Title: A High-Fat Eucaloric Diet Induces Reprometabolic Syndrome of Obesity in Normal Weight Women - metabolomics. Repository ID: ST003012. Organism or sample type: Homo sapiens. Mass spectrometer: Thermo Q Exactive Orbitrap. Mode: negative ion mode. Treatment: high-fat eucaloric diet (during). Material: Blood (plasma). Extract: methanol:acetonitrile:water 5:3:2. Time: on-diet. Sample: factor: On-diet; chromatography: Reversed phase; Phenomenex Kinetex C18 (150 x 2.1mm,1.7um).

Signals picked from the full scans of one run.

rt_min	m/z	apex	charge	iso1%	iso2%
3.85	131.081	2.7e5	-	-	-
3.85	145.061	1.1e5	-	-	-
3.85	171.498	1.0e5	-	-	-
3.85	88.039	9.0e4	-	-	-
3.85	143.070	8.5e4	-	-	-
3.85	640.293	7.3e4	-	-	-
3.85	138.970	4.9e4	-	-	-
3.85	325.185	4.5e4	-	-	-
3.85	239.078	4.1e5	-	-	-
3.85	344.006	1.8e5	-	-	-
3.85	232.869	1.4e5	-	-	-
3.85	365.219	7.7e4	-	-	-
3.85	305.198	4.8e4	-	-	-
3.86	500.279	2.5e5	1	30	-
3.86	299.099	2.1e5	-	-	-
3.86	171.102	8.8e4	-	-	-
3.86	122.974	5.6e4	-	-	-
3.86	227.202	5.4e4	-	-	-
3.86	234.865	5.2e4	-	-	-
3.86	144.056	4.0e5	-	-	-
3.86	186.078	3.5e5	-	-	-
3.86	116.024	3.4e5	-	-	-
3.86	162.066	3.1e5	-	-	-
3.86	175.062	2.7e5	-	-	-
3.86	135.055	2.5e5	-	-	-
3.86	177.077	2.4e5	-	-	-
3.86	189.078	2.3e5	-	-	-
3.86	172.062	2.0e5	-	-	-
3.86	198.078	2.0e5	-	-	-
3.86	156.056	1.7e5	-	-	-
3.86	142.040	1.6e5	-	-	-
3.86	81.044	1.6e5	-	-	-
3.86	173.046	1.5e5	-	-	-
3.86	202.073	1.4e5	-	-	-
3.86	185.083	1.4e5	-	-	-
3.86	183.067	1.4e5	-	-	-
3.86	200.094	1.2e5	-	-	-
3.86	184.062	1.2e5	-	-	-
3.86	281.249	1.2e5	-	-	-
3.86	174.066	1.2e5	-	-	-
3.86	164.082	1.2e5	-	-	-
3.86	210.078	1.2e5	-	-	-
3.86	190.073	1.2e5	-	-	-
3.86	135.066	1.1e5	-	-	-
3.86	216.089	1.1e5	-	-	-
3.86	201.078	1.0e5	-	-	-
3.86	174.078	9.9e4	-	-	-
3.86	169.051	9.8e4	-	-	-
3.86	155.035	9.5e4	-	-	-
3.86	213.090	9.4e4	-	-	-
3.86	225.089	9.0e4	-	-	-
3.86	228.089	8.7e4	-	-	-
3.86	180.077	8.5e4	-	-	-
3.86	141.066	8.5e4	-	-	-
3.86	160.062	8.4e4	-	-	-
3.86	121.059	8.2e4	-	-	-
3.86	612.262	7.9e4	-	-	-
3.86	196.062	7.8e4	-	-	-
3.86	152.082	7.3e4	-	-	-
3.86	199.062	7.1e4	-	-	-
3.86	214.073	7.0e4	-	-	-
3.86	239.105	5.7e4	-	-	-
3.86	200.057	5.5e4	-	-	-
3.86	197.083	5.4e4	-	-	-
3.86	211.073	5.4e4	-	-	-
3.86	237.089	5.3e4	-	-	-
3.86	149.082	5.3e4	-	-	-
3.86	147.030	5.0e4	-	-	-
3.86	129.045	4.3e4	-	-	-
3.86	279.233	4.2e4	-	-	-
3.86	203.057	4.0e4	-	-	-
3.86	241.075	4.0e4	-	-	-
3.86	172.051	4.0e4	-	-	-
3.86	124.039	3.9e4	-	-	-
3.86	160.070	3.9e4	-	-	-
3.86	255.100	3.9e4	-	-	-
3.86	108.038	3.7e4	-	-	-
3.86	165.041	3.5e4	-	-	-
3.86	316.891	2.9e4	-	-	-
3.87	103.002	1.3e5	-	-	-
3.87	123.066	6.0e4	-	-	-
3.87	126.055	4.7e4	-	-	-
3.87	376.297	4.1e4	-	-	-
3.88	201.135	1.3e5	-	-	-
3.88	219.851	1.3e5	-	-	-
3.88	116.071	7.6e4	-	-	-
3.88	556.353	3.9e4	-	-	-
3.88	207.942	1.7e5	-	-	-
3.88	233.867	1.5e5	-	-	-
3.88	211.919	1.1e5	-	-	-
3.88	142.943	8.4e4	-	-	-
3.88	288.948	5.1e4	-	-	-
3.88	224.094	4.2e4	-	-	-
3.88	66.016	4.1e4	-	-	-
3.88	119.932	3.6e4	-	-	-
3.88	119.961	3.4e4	-	-	-
3.89	105.044	3.8e5	-	-	-
3.89	90.008	1.3e5	-	-	-
3.89	94.040	1.1e5	-	-	-
3.89	130.086	9.7e4	-	-	-
3.89	122.071	7.8e4	-	-	-
3.89	146.046	5.7e4	-	-	-
3.89	126.066	5.4e4	-	-	-
3.89	219.088	4.4e4	-	-	-
3.89	311.897	3.9e4	-	-	-
3.89	177.967	4.0e5	-	-	-
3.89	143.035	8.4e4	-	-	-
3.89	130.964	8.0e4	-	-	-
3.89	162.078	7.8e4	-	-	-
3.89	192.077	7.6e4	-	-	-
3.89	168.042	7.0e4	-	-	-
3.89	228.064	6.7e4	-	-	-
3.89	204.089	6.5e4	-	-	-
3.89	94.003	5.7e4	-	-	-
3.89	339.928	5.0e4	-	-	-
3.89	254.997	5.0e4	-	-	-
3.89	108.044	4.8e4	-	-	-
3.89	175.861	4.6e4	-	-	-
3.89	112.936	4.4e4	-	-	-
3.89	299.045	4.4e4	-	-	-
3.89	205.966	4.0e4	-	-	-
3.90	271.941	3.0e5	-	-	-
3.90	160.938	2.7e5	-	-	-
3.90	222.956	1.9e5	-	-	-
3.90	163.952	1.8e5	-	-	-
3.90	555.350	1.8e5	-	-	-
3.90	100.003	1.7e5	-	-	-
3.90	174.933	1.3e5	-	-	-
3.90	116.948	8.0e4	-	-	-
3.90	325.913	7.6e4	-	-	-
3.90	242.080	6.8e4	-	-	-
3.90	174.863	6.6e4	-	-	-
3.90	119.043	6.0e4	-	-	-
3.90	178.965	5.1e4	-	-	-
3.90	258.940	5.0e4	-	-	-
3.90	213.935	4.6e4	-	-	-
3.90	151.070	4.1e4	-	-	-
3.90	170.046	3.4e4	-	-	-
3.90	206.944	2.2e5	-	-	-
3.90	238.969	8.1e4	-	-	-
3.90	292.891	6.0e4	-	-	-
3.90	240.982	5.1e4	-	-	-
3.90	218.006	3.3e4	-	-	-
3.91	118.923	2.4e5	-	-	-
3.91	176.949	2.0e5	-	-	-
3.91	162.967	5.1e4	-	-	-
3.91	290.964	4.5e4	-	-	-
3.91	134.054	4.4e4	-	-	-
3.91	233.924	3.5e4	-	-	-
3.92	72.992	2.5e5	-	-	-
3.92	98.971	7.0e4	-	-	-
3.92	276.874	6.9e4	-	-	-
3.92	269.013	4.3e4	-	-	-
3.92	162.930	3.9e4	-	-	-
3.92	84.989	3.8e4	-	-	-
3.92	147.920	3.6e4	-	-	-
3.92	244.925	7.6e4	-	-	-
3.92	104.034	5.6e4	-	-	-
3.93	77.013	3.4e4	-	-	-
3.93	69.016	2.5e4	-	-	-
3.93	292.946	6.6e4	-	-	-
3.93	132.959	3.7e4	-	-	-
3.93	236.878	3.7e4	-	-	-
3.93	129.003	2.9e4	-	-	-
3.94	98.955	8.7e4	-	-	-
3.94	300.913	4.8e4	-	-	-
3.94	186.929	2.6e4	-	-	-
3.95	149.936	6.7e4	-	-	-
3.95	240.945	5.3e4	-	-	-
3.95	130.956	3.9e4	-	-	-
3.95	273.884	3.7e4	-	-	-
3.95	208.934	3.4e4	-	-	-
3.95	112.998	3.4e4	-	-	-
3.95	164.946	3.0e4	-	-	-
3.95	164.071	3.0e4	-	-	-
3.95	90.932	3.0e4	-	-	-
3.95	324.915	2.6e4	-	-	-
3.95	234.920	1.7e5	-	-	-
3.95	202.026	1.3e5	-	-	-
3.95	289.897	8.4e4	-	-	-
3.95	162.967	6.5e4	-	-	-
3.95	210.900	4.9e4	-	-	-
3.95	146.994	4.3e4	-	-	-
3.96	157.011	4.1e4	-	-	-
3.96	137.966	3.2e4	-	-	-
3.96	208.940	9.2e4	-	-	-
3.96	290.895	5.5e4	-	-	-
3.96	213.899	4.1e4	-	-	-
3.96	159.978	3.8e4	-	-	-
3.96	171.047	3.4e4	-	-	-
3.96	203.990	3.2e4	-	-	-
3.96	173.008	2.9e4	-	-	-
3.97	257.925	4.0e5	-	-	-
3.97	176.970	1.4e5	-	-	-
3.97	275.881	1.3e5	-	-	-
3.97	312.899	4.1e4	-	-	-
3.97	199.883	3.2e4	-	-	-
3.98	243.909	2.9e5	-	-	-
3.98	161.913	1.8e5	-	-	-
3.98	162.934	1.2e5	-	-	-
3.98	146.922	6.8e4	-	-	-
3.98	193.926	5.8e4	-	-	-
3.98	192.928	5.6e4	-	-	-
3.98	106.043	4.5e4	-	-	-
3.98	260.902	3.6e4	-	-	-
3.98	258.940	3.3e4	-	-	-
3.98	197.885	3.1e4	-	-	-
3.98	221.963	2.2e4	-	-	-
3.98	132.029	1.2e5	-	-	-
3.98	199.919	5.6e4	-	-	-
3.98	203.067	4.3e4	-	-	-
3.98	217.020	3.1e4	-	-	-
3.98	172.070	2.7e4	-	-	-
3.99	316.891	6.9e4	-	-	-
4.00	261.073	6.0e4	-	-	-
4.00	212.917	2.8e4	-	-	-
4.00	197.083	2.7e4	-	-	-
4.00	199.073	2.4e4	-	-	-
4.00	230.105	4.0e4	-	-	-
4.00	131.060	3.4e4	-	-	-
4.00	211.073	3.2e4	-	-	-
4.00	243.100	3.1e4	-	-	-
4.00	134.054	3.1e4	-	-	-
4.00	170.046	2.8e4	-	-	-
4.00	237.089	2.5e4	-	-	-
4.01	137.891	1.0e5	-	-	-
4.01	139.061	5.2e4	-	-	-
4.01	164.934	4.4e4	-	-	-
4.01	258.923	4.3e4	-	-	-
4.01	148.918	3.3e4	-	-	-
4.01	177.041	3.2e4	-	-	-
4.01	126.019	2.9e4	-	-	-
4.01	108.038	2.9e4	-	-	-
4.02	196.885	2.0e5	-	-	-
4.02	188.949	3.4e4	-	-	-
4.02	182.961	4.0e4	-	-	-
4.03	112.003	2.4e4	-	-	-
4.03	217.854	3.9e5	-	-	-
4.03	214.859	1.7e5	-	-	-
4.03	200.858	1.4e5	-	-	-
4.03	132.899	1.3e5	-	-	-
4.03	218.853	1.1e5	-	-	-
4.03	270.943	8.5e4	-	-	-
4.03	103.039	6.9e4	-	-	-
4.03	242.911	4.6e4	-	-	-
4.03	106.043	4.2e4	-	-	-
4.03	276.879	4.2e4	-	-	-
4.03	201.859	3.9e4	-	-	-
4.04	98.043	6.0e4	-	-	-
4.04	178.950	4.1e4	-	-	-
4.04	128.958	2.5e4	-	-	-
4.05	297.829	2.4e4	-	-	-
4.06	272.939	5.1e4	-	-	-
4.06	111.038	2.8e4	-	-	-
4.06	202.903	3.4e4	-	-	-
4.06	204.928	3.2e4	-	-	-
4.06	215.914	2.9e4	-	-	-
4.06	176.983	2.9e4	-	-	-
4.07	340.796	1.7e5	-	-	-
4.07	292.837	1.2e5	-	-	-
4.07	197.903	1.2e5	-	-	-
4.07	337.797	1.1e5	-	-	-
4.07	196.894	9.6e4	-	-	-
4.07	256.927	9.0e4	-	-	-
4.07	199.850	3.8e4	-	-	-
4.07	255.949	2.7e4	-	-	-
4.08	174.946	3.4e5	-	-	-
4.08	135.894	2.6e5	-	-	-
4.08	160.051	1.8e5	-	-	-
4.08	78.958	1.3e5	-	-	-
4.08	339.797	9.9e4	-	-	-
4.08	274.884	8.8e4	-	-	-
4.08	288.899	8.7e4	-	-	-
4.08	210.921	8.4e4	-	-	-
4.08	125.071	6.1e4	-	-	-
4.08	153.066	5.4e4	-	-	-
4.08	317.779	4.9e4	-	-	-
4.08	204.904	4.9e4	-	-	-
4.08	293.892	4.5e4	-	-	-
4.08	150.889	3.8e4	-	-	-
4.08	307.908	3.7e4	-	-	-
4.08	206.961	3.3e4	-	-	-
4.08	188.082	3.3e4	-	-	-
4.08	226.073	3.1e4	-	-	-
4.08	145.923	3.0e4	-	-	-
4.08	372.809	2.8e4	-	-	-
4.08	130.050	2.7e4	-	-	-
4.08	242.105	2.7e4	-	-	-
4.08	133.040	1.5e5	-	-	-
4.08	147.055	6.5e4	-	-	-
4.08	188.057	6.2e4	-	-	-
4.08	147.030	5.4e4	-	-	-
4.08	149.054	5.3e4	-	-	-
4.08	232.084	4.4e4	-	-	-
4.08	84.021	4.4e4	-	-	-
4.08	96.044	3.3e4	-	-	-
4.09	316.779	1.2e5	-	-	-
4.09	336.796	7.5e4	-	-	-
4.09	240.089	2.4e4	-	-	-
4.09	338.795	1.3e5	-	-	-
4.09	285.990	1.2e5	-	-	-
4.09	341.796	3.6e4	-	-	-
4.11	143.915	2.4e4	-	-	-
4.11	179.093	2.3e4	-	-	-
4.11	161.046	1.4e5	-	-	-
4.11	193.073	1.0e5	-	-	-
4.11	342.799	6.8e4	-	-	-
4.11	132.019	6.0e4	-	-	-
4.11	177.041	5.0e4	-	-	-
4.11	220.084	3.9e4	-	-	-
4.11	145.040	3.5e4	-	-	-
4.11	229.930	3.2e4	-	-	-
4.11	178.073	2.9e4	-	-	-
4.12	111.055	1.5e5	-	-	-
4.12	187.062	1.3e5	-	-	-
4.12	94.028	1.1e5	-	-	-
4.12	334.798	1.1e5	-	-	-
4.12	112.050	9.4e4	-	-	-
4.12	137.046	8.8e4	-	-	-
4.12	191.057	7.8e4	-	-	-
4.12	66.008	7.3e4	-	-	-
4.12	168.077	6.4e4	-	-	-
4.12	203.057	5.6e4	-	-	-
4.12	158.035	5.2e4	-	-	-
4.12	207.088	5.0e4	-	-	-
4.12	172.051	5.0e4	-	-	-
4.12	199.062	5.0e4	-	-	-
4.12	159.030	4.8e4	-	-	-
4.12	176.057	4.3e4	-	-	-
4.12	229.084	3.3e4	-	-	-
4.12	185.046	3.3e4	-	-	-
4.12	213.078	3.3e4	-	-	-
4.12	149.071	3.2e4	-	-	-
4.12	231.089	2.9e4	-	-	-
4.12	198.905	2.4e4	-	-	-
4.12	99.055	2.7e4	-	-	-
4.13	133.922	2.8e4	-	-	-
4.14	88.987	2.0e5	-	-	-
4.14	152.915	2.2e4	-	-	-
4.15	201.904	3.4e4	-	-	-
4.15	198.901	2.4e4	-	-	-
4.15	119.024	1.9e5	-	-	-
4.15	170.978	3.9e4	-	-	-
4.15	212.937	3.9e4	-	-	-
4.15	196.072	3.9e4	-	-	-
4.15	286.998	3.7e4	-	-	-
4.15	218.068	3.4e4	-	-	-
4.15	195.088	3.3e4	-	-	-
4.15	164.065	2.9e4	-	-	-
4.15	130.050	2.5e4	-	-	-
4.15	262.819	2.2e4	-	-	-
4.16	123.030	3.3e4	-	-	-
4.16	87.027	2.4e4	-	-	-
4.17	184.903	2.9e4	-	-	-
4.17	238.870	2.1e5	-	-	-
4.17	254.949	1.9e5	-	-	-
4.17	203.023	1.7e5	-	-	-
4.17	194.981	1.6e5	-	-	-
4.17	224.974	1.5e5	-	-	-
4.17	223.977	1.3e5	-	-	-
4.17	159.014	1.2e5	-	-	-
4.17	162.954	7.9e4	-	-	-
4.17	182.961	5.2e4	-	-	-
4.17	123.038	4.0e4	-	-	-
4.17	169.908	3.7e4	-	-	-
4.17	314.916	2.1e4	-	-	-
4.17	99.044	2.0e4	-	-	-
4.17	114.038	1.9e4	-	-	-
4.18	240.933	2.3e5	-	-	-
4.18	237.992	7.7e4	-	-	-
4.18	272.959	5.0e4	-	-	-
4.18	196.977	3.9e4	-	-	-
4.18	258.943	3.8e4	-	-	-
4.18	198.919	3.6e4	-	-	-
4.18	130.956	2.8e4	-	-	-
4.18	134.046	2.8e4	-	-	-
4.19	188.009	1.3e5	-	-	-
4.20	164.895	3.5e5	-	-	-
4.20	158.978	3.0e5	1	13	-
4.20	189.007	1.6e5	-	-	-
4.20	236.870	1.1e5	-	-	-
4.20	210.958	1.1e5	-	-	-
4.20	238.990	8.5e4	-	-	-
4.20	152.970	8.3e4	-	-	-
4.20	242.930	5.3e4	-	-	-
4.20	256.946	4.2e4	-	-	-
4.20	255.949	3.9e4	-	-	-
4.20	129.003	2.8e4	-	-	-
4.20	214.933	2.6e4	-	-	-
4.20	224.966	2.2e4	-	-	-
4.20	121.039	3.8e5	-	-	-
4.20	389.310	3.6e5	-	-	-
4.20	161.893	3.4e5	-	-	-
4.20	240.871	2.8e5	-	-	-
4.20	140.045	2.3e5	-	-	-
4.20	98.035	1.7e5	-	-	-
4.20	166.061	1.7e5	-	-	-
4.20	154.061	1.6e5	-	-	-
4.20	134.959	1.3e5	-	-	-
4.20	209.961	9.6e4	-	-	-
